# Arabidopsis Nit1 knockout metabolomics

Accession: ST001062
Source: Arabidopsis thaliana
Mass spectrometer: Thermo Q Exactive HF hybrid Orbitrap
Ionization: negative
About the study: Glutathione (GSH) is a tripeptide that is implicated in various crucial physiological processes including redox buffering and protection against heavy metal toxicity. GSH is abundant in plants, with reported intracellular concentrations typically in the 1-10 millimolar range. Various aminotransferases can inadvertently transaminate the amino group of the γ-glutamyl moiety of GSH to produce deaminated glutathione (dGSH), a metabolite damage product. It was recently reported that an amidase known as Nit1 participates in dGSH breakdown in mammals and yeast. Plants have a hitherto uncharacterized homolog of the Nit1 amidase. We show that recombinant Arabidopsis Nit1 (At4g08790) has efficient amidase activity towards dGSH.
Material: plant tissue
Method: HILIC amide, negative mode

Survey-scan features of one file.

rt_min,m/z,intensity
5.89,427.1613,3.4e5
5.89,369.0828,3.4e5
5.89,459.2241,3.0e5
5.89,100.0028,2.9e5
5.89,374.0587,2.1e6
5.91,91.0024,1.9e6
5.91,406.0309,4.6e5
5.92,593.1522,2.4e6
5.93,121.0283,9.5e5
5.93,533.1667,4.7e5
5.93,223.0970,3.8e5
5.94,148.0064,8.4e5
5.94,533.1049,5.1e5
5.94,701.1352,3.7e5
5.94,717.1090,3.1e5
5.94,375.0618,3.0e5
5.96,84.7691,2.1e6
5.96,164.0469,1.8e6
5.96,223.0737,1.1e6
5.96,223.0709,8.6e5
5.96,339.1806,8.6e5
5.96,339.0409,6.3e5
5.96,207.0296,6.1e5
5.96,223.1187,5.6e5
5.96,163.0391,4.9e5
5.96,237.0402,3.2e5
5.96,403.1609,3.1e5
5.96,331.5735,2.8e5
5.96,371.1351,7.7e5
5.96,193.0135,7.4e5
5.96,337.1505,6.6e5
5.96,519.0993,3.1e5
5.96,150.0268,2.9e5
5.97,337.3588,3.2e5
5.97,340.7991,2.9e5
5.98,128.0342,4.6e6
5.98,71.0125,2.1e6
5.98,115.0023,2.0e6
5.98,208.0372,1.7e6
5.98,133.0131,5.2e5
5.98,179.0706,4.6e5
5.98,371.1005,3.1e5
5.99,149.0233,3.7e6
5.99,419.0293,3.7e6
5.99,84.7677,2.8e6
5.99,121.0283,1.5e6
5.99,321.0619,1.3e6
5.99,98.9546,1.2e6
5.99,557.0215,1.0e6
5.99,817.1463,9.7e5
5.99,259.0130,8.9e5
5.99,119.2659,8.9e5
5.99,75.4618,6.8e5
5.99,85.0186,5.0e5
5.99,119.2687,4.8e5
5.99,575.0327,3.9e5
5.99,355.0673,2.9e5
5.99,241.0023,1.9e6
5.99,283.0859,9.4e5
5.99,379.9425,8.1e5
5.99,176.9161,6.3e5
5.99,563.1017,6.1e5
5.99,310.0932,5.6e5
5.99,427.1611,4.5e5
5.99,71.0114,4.3e5
6.00,144.9083,2.6e6
6.00,226.8616,2.6e6
6.00,320.9591,5.8e5
6.00,196.9228,5.4e5
6.00,225.8652,4.9e5
6.00,80.9638,3.4e5
6.00,129.0376,3.3e5
6.01,285.0011,5.8e5
6.02,527.0109,3.6e6
6.02,111.7632,2.5e6
6.02,438.9977,2.3e6
6.02,111.7657,1.3e6
6.02,369.0828,1.3e6
6.02,895.1165,9.9e5
6.02,545.0219,8.5e5
6.02,787.1351,8.1e5
6.02,815.1602,5.7e5
6.02,402.0680,4.1e5
6.02,112.0141,3.9e5
6.02,95.9512,3.1e5
6.03,439.1612,1.3e6
6.03,372.0429,9.5e5
6.03,205.0436,3.6e5
6.03,353.1719,3.5e5
6.03,207.0505,3.1e5
6.03,496.0787,6.9e5
6.04,485.9877,4.7e5
6.04,101.5074,4.3e5
6.05,115.0024,8.2e5
6.05,137.9856,3.4e5
6.05,301.0201,3.4e5
6.06,99.0075,1.2e6
6.06,231.9315,7.8e5
6.06,675.1063,7.1e5
6.06,111.0076,5.8e5
6.06,85.0282,2.9e5
6.07,132.8667,4.3e5
6.08,535.1462,3.1e5
6.09,129.0182,1.5e6
6.09,323.0886,1.5e6
6.09,132.8668,4.4e5
6.09,133.0131,3.1e5
6.10,115.0025,5.0e5
6.10,139.9979,4.1e5
6.11,463.1727,6.2e5
6.11,353.1721,7.2e5
6.11,161.0083,4.1e5
6.12,659.1237,7.5e5
6.12,175.0240,4.9e5
6.12,361.1144,4.9e5
6.12,112.9844,3.7e5
6.12,85.0282,3.2e5
6.13,418.0852,8.4e5
6.13,111.0076,7.3e5
6.13,463.0493,4.5e5
6.13,187.8604,2.8e5
6.14,267.0737,3.6e5
6.14,228.9933,2.4e6
6.14,473.2032,3.5e5
6.14,514.1571,2.9e5
6.14,228.0372,2.9e5
6.16,325.0779,4.8e5
6.16,145.0132,3.8e5
6.16,356.0839,3.2e5
6.16,185.0310,3.1e5
6.16,184.0317,3.0e5
6.16,610.1999,2.9e5
6.17,236.0047,2.8e6
6.17,173.0084,2.7e6
6.17,142.9976,1.8e6
6.17,99.0076,1.5e6
6.17,549.0864,1.2e6
6.17,345.1094,1.2e6
6.17,112.9868,5.3e5
6.17,446.1164,5.0e5
6.17,124.9829,4.4e5
6.17,242.0154,3.2e5
6.17,134.8641,3.1e5
6.17,306.0766,3.0e5
6.17,146.9650,2.9e5
6.18,500.1569,2.9e6
6.18,341.1243,1.8e6
6.18,133.0496,1.3e6
6.18,495.0756,7.1e5
6.18,236.0563,5.2e5
6.18,132.8668,4.6e5
6.18,242.0517,3.8e5
6.19,481.1737,2.0e6
6.19,480.1774,5.4e5
6.19,181.0170,4.2e5
6.19,214.8797,3.7e5
6.20,355.1038,1.6e6
6.20,223.0246,1.4e6
6.20,411.0880,1.4e6
6.20,427.0618,1.3e6
6.20,490.1607,6.5e5
6.20,187.8605,5.5e5
6.20,189.8574,3.9e5
6.21,283.1036,1.1e6
6.21,100.9324,9.2e5
6.21,384.0614,4.0e5
6.21,536.1462,2.9e5
6.21,393.1344,7.2e5
6.21,376.0741,6.0e5
6.22,550.1608,4.1e6
6.22,534.1292,3.2e6
6.22,357.1195,1.1e6
6.22,217.0348,9.2e5
6.23,190.7860,1.6e6
6.23,80.9636,9.0e5
6.24,79.9545,3.9e6
6.24,97.2762,2.1e6
6.24,93.9717,1.6e6
6.24,106.9795,1.5e6
6.24,81.9518,9.0e5
6.24,93.9704,4.3e5
6.24,197.3927,2.4e6
6.24,190.7889,2.3e6
6.24,97.2782,1.0e6
6.25,196.3393,4.5e5
6.25,528.1766,3.3e5
6.27,80.9638,7.1e5
6.27,195.1030,6.7e5
6.27,194.0321,3.6e6
6.27,193.3069,2.7e6
6.27,194.7938,2.6e6
6.27,197.0558,1.2e6
6.27,389.2509,5.9e5
6.28,128.0342,3.5e6
6.28,197.3951,1.5e6
6.28,122.9746,1.4e6
6.28,374.0766,1.0e6
6.28,100.9324,8.8e5
6.29,293.9748,2.8e6
6.29,368.0660,9.4e5
6.30,530.0831,7.2e5
6.30,432.1547,3.3e6
6.30,365.1243,8.6e5
6.30,115.9196,4.1e5
6.30,278.0109,3.9e5
6.31,666.2454,1.3e6
6.31,223.0246,1.0e6
6.31,473.2036,7.5e5
6.31,384.0616,5.3e5
6.31,376.0746,5.2e5
6.31,223.1335,4.0e5
6.32,411.0881,1.5e6
6.32,100.9324,1.1e6
6.32,427.0619,1.1e6
6.32,300.0937,7.4e5
6.32,224.0640,3.9e5
6.32,615.2478,2.9e5
6.33,213.0782,4.2e5
6.33,144.9224,3.1e5
6.33,133.0495,1.2e6
6.34,523.1609,3.1e6
6.34,166.0502,3.7e5
6.35,514.1572,2.5e6
6.35,468.1514,1.1e6
6.35,340.0757,9.7e5
6.35,129.0182,7.6e5
6.35,132.8668,4.6e5
6.35,693.2197,4.4e5
6.35,544.1675,3.2e5
6.36,531.1000,5.5e5
6.36,490.1605,3.7e5
6.36,361.1146,2.8e5
6.36,189.0302,2.8e5
6.37,91.0024,1.9e6
6.37,473.2032,6.9e5
6.38,666.2452,2.5e6
6.38,427.1976,1.2e6
6.38,231.9316,6.3e5
6.38,682.2397,5.1e5
6.38,534.1830,4.5e5
6.38,471.1874,4.3e5
6.39,617.2627,1.2e6
6.39,242.0517,6.9e5
6.39,194.0017,6.2e5
6.39,812.3202,5.7e5
6.39,139.9835,4.4e5
6.40,481.0596,1.0e6
6.40,475.2190,4.9e5
6.41,129.0182,7.6e5
6.41,101.0232,4.6e5
6.41,179.0555,4.4e5
6.42,423.0945,2.8e6
6.42,258.0620,1.5e6
6.42,335.1351,1.4e6
6.42,528.1762,1.3e6
6.42,99.0076,6.4e5
6.42,396.1149,6.1e5
6.42,668.2608,4.1e5
6.42,262.0372,3.3e5
6.42,325.0779,3.0e5
6.43,240.0513,3.1e5
6.44,144.0292,2.7e6
6.44,695.2144,4.5e5
6.44,429.2134,3.9e5
6.45,546.1771,4.2e6
6.45,351.1200,3.4e6
6.45,414.1158,2.2e6
6.45,473.1668,9.4e5
6.45,500.1569,7.5e5
6.45,327.1299,6.2e5
6.45,323.1349,5.1e5
6.45,100.0028,5.1e5
6.45,429.1771,4.6e5
6.45,344.1199,2.8e5
6.45,516.1761,2.8e5
6.45,668.2242,2.8e5
6.46,336.0576,8.5e5
6.47,166.0171,1.0e6
6.48,133.0496,1.5e6
6.48,223.0973,5.0e5
6.48,101.0232,4.8e5
6.48,111.0076,3.9e5
6.48,473.2029,3.5e5
6.48,179.1071,2.8e5
6.48,115.0025,2.8e5
6.49,214.8797,5.7e5
6.49,112.9845,2.9e5
6.50,236.0047,1.8e6
6.50,161.0447,1.5e6
6.50,142.9976,1.0e6
6.50,99.0076,8.2e5
6.51,252.1467,4.3e5
6.51,369.0830,1.1e6
6.51,264.0880,9.3e5
6.52,256.0196,2.8e5
6.53,158.0450,5.2e5
6.53,404.0696,4.8e5
6.53,279.0270,4.3e5
6.54,187.8605,9.3e5
6.54,189.8575,5.5e5
6.54,310.0685,2.8e5
6.55,247.0725,1.4e6
6.55,442.1295,3.8e5
6.55,546.1771,6.2e5
6.55,414.1160,4.3e5
6.56,255.8223,1.8e6
6.56,257.8193,1.7e6
6.56,153.8676,1.1e6
6.56,201.8016,1.1e6
6.56,155.8647,7.4e5
6.56,132.8668,6.2e5
6.56,259.8163,6.0e5
6.56,193.8150,5.4e5
6.56,134.8640,4.2e5
6.56,179.8397,3.8e5
6.56,181.8368,3.7e5
6.56,172.8417,3.5e5
6.56,310.0339,3.3e5
6.56,215.8682,2.9e5
6.56,274.0572,2.9e5
6.56,209.8335,2.9e5
6.57,61.9870,5.0e6
6.57,96.9589,8.3e5
6.57,205.8392,8.2e5
6.57,207.8364,7.9e5
6.57,125.8720,3.0e5
6.57,291.0359,2.9e5
6.58,100.9324,7.6e5
6.58,285.0618,4.3e5
6.58,387.0969,4.1e5
6.58,572.0614,3.4e5
6.59,71.0125,9.5e5
6.59,354.1561,8.4e5
6.59,123.0259,8.1e5
6.59,371.0987,5.2e5
6.59,123.0287,3.9e5
6.59,717.2185,3.9e5
6.59,321.1095,3.5e5
6.59,496.0976,3.4e5
6.59,256.0464,2.8e5
6.59,142.9976,4.7e6
6.59,427.1612,3.6e6
6.59,471.1511,2.3e6
6.59,317.1010,1.9e6
6.59,228.0372,1.6e6
6.59,85.0282,1.0e6
6.59,92.9268,9.0e5
6.59,162.8414,7.5e5
6.59,185.0310,7.5e5
6.59,94.9238,6.8e5
6.59,164.8386,5.8e5
6.59,548.1779,5.6e5
6.59,214.0716,5.6e5
6.59,226.9339,4.6e5
6.59,609.1471,4.2e5
6.59,250.0942,3.6e5
6.59,207.0618,3.1e5
6.59,236.9294,3.0e5
6.59,179.0377,2.9e5
6.59,194.9053,2.8e5
6.60,263.0233,3.2e6
6.60,215.0325,1.6e6
6.60,96.9684,9.8e5
6.60,183.0154,4.1e5
6.60,72.9418,3.7e5
6.61,273.0749,1.1e6
6.61,275.0719,3.8e5
6.61,154.8492,3.0e5
6.62,367.0937,1.1e6
6.62,351.1560,2.9e5
6.63,373.0811,1.1e6
6.63,136.8906,1.1e6
6.63,80.9736,9.5e5
6.63,220.0284,8.8e5
6.63,217.0293,6.8e5
6.63,72.9918,5.5e5
6.63,103.0025,3.2e5
6.63,411.1876,3.1e5
6.63,505.1359,3.1e6
6.63,92.9268,1.8e6
6.63,163.0240,8.6e5
6.63,82.9707,5.4e5
6.63,179.1070,4.8e5
6.63,191.0343,3.3e5
6.64,134.8936,3.8e6
6.64,112.9868,2.1e6
6.64,94.9238,1.1e6
6.64,223.0974,1.1e6
6.64,87.0075,8.6e5
6.64,219.0144,7.6e5
6.64,147.0289,6.7e5
6.64,135.8937,4.2e5
6.64,130.8882,3.2e5
6.64,132.9224,3.0e5
6.65,70.9448,7.4e5
6.65,72.9418,6.6e5
6.65,89.0231,6.1e5
6.65,117.0181,5.3e5
6.65,353.1721,4.8e5
6.65,341.1247,2.8e5
